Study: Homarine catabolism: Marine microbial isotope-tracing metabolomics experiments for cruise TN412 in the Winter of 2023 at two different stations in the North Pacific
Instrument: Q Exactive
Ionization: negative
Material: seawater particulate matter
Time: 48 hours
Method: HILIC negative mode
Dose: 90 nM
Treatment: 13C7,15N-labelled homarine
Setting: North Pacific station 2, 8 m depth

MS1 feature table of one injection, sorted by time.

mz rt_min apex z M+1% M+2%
202.073 7.54 2.7e5 - - -
133.040 7.54 2.5e5 - - -
198.078 7.54 2.5e5 - - -
312.902 7.54 2.4e5 - - -
347.886 7.54 2.3e5 - - -
356.885 7.54 2.3e5 - - -
506.833 7.54 2.2e5 - - -
161.046 7.54 2.2e5 - - -
134.071 7.54 2.2e5 - - -
160.051 7.54 2.1e5 - - -
160.062 7.54 2.1e5 - - -
158.047 7.54 2.1e5 - - -
187.062 7.54 2.0e5 - - -
216.089 7.54 2.0e5 - - -
225.089 7.54 2.0e5 - - -
161.083 7.54 1.9e5 - - -
156.942 7.54 1.8e5 - - -
145.983 7.54 1.8e5 - - -
89.013 7.54 1.7e5 - - -
146.035 7.54 1.7e5 - - -
367.882 7.54 1.7e5 - - -
185.083 7.54 1.7e5 - - -
201.078 7.54 1.7e5 - - -
418.866 7.54 1.6e5 - - -
184.062 7.54 1.6e5 - - -
94.040 7.54 1.6e5 - - -
82.953 7.54 1.6e5 - - -
303.903 7.54 1.6e5 - - -
213.089 7.54 1.6e5 - - -
178.062 7.54 1.6e5 - - -
109.051 7.54 1.6e5 - - -
156.056 7.54 1.5e5 - - -
174.078 7.54 1.5e5 - - -
612.798 7.54 1.4e5 - - -
165.078 7.54 1.4e5 - - -
104.024 7.54 1.4e5 - - -
191.093 7.54 1.4e5 - - -
84.019 7.54 1.4e5 - - -
174.067 7.54 1.4e5 - - -
210.078 7.54 1.4e5 - - -
215.105 7.54 1.4e5 - - -
110.043 7.54 1.4e5 - - -
151.062 7.54 1.3e5 - - -
164.046 7.54 1.3e5 - - -
166.062 7.54 1.3e5 - - -
389.871 7.54 1.3e5 - - -
183.067 7.54 1.3e5 - - -
188.057 7.54 1.2e5 - - -
204.089 7.54 1.2e5 - - -
117.020 7.54 1.2e5 - - -
228.089 7.54 1.1e5 - - -
230.105 7.54 1.1e5 - - -
199.073 7.54 1.1e5 - - -
283.907 7.54 1.1e5 - - -
211.074 7.54 1.1e5 - - -
205.073 7.54 1.1e5 - - -
143.036 7.54 1.1e5 - - -
96.959 7.54 1.0e5 - - -
336.889 7.54 1.0e5 - - -
237.089 7.54 1.0e5 - - -
201.089 7.54 1.0e5 - - -
123.019 7.54 9.7e4 - - -
94.004 7.54 9.7e4 - - -
149.082 7.54 9.7e4 - - -
546.825 7.54 9.0e4 - - -
193.073 7.54 9.0e4 - - -
187.073 7.54 8.9e4 - - -
115.029 7.54 8.6e4 - - -
255.100 7.54 8.5e4 - - -
239.105 7.54 8.5e4 - - -
176.082 7.54 8.4e4 - - -
217.073 7.54 8.2e4 - - -
154.061 7.54 8.1e4 - - -
176.057 7.54 8.0e4 - - -
110.071 7.54 7.9e4 - - -
151.050 7.54 7.7e4 - - -
112.039 7.54 7.7e4 - - -
87.008 7.54 7.6e4 - - -
178.073 7.54 7.5e4 - - -
158.035 7.54 7.5e4 - - -
242.105 7.54 7.4e4 - - -
159.031 7.54 7.4e4 - - -
110.024 7.54 6.5e4 - - -
85.040 7.54 6.3e4 - - -
119.048 7.54 6.1e4 - - -
176.046 7.54 6.1e4 - - -
227.105 7.54 5.6e4 - - -
176.094 7.54 5.6e4 - - -
180.077 7.54 5.6e4 - - -
93.020 7.54 5.2e4 - - -
251.105 7.54 5.0e4 - - -
215.069 7.54 4.7e4 - - -
112.051 7.54 4.3e4 - - -
96.976 7.59 1.2e5 - - -
73.016 7.59 4.5e4 - - -
130.086 7.64 1.1e5 - - -
61.036 7.64 4.9e4 - - -
76.987 7.67 2.5e5 - - -
134.071 7.67 1.5e5 - - -
211.912 7.67 4.5e4 - - -
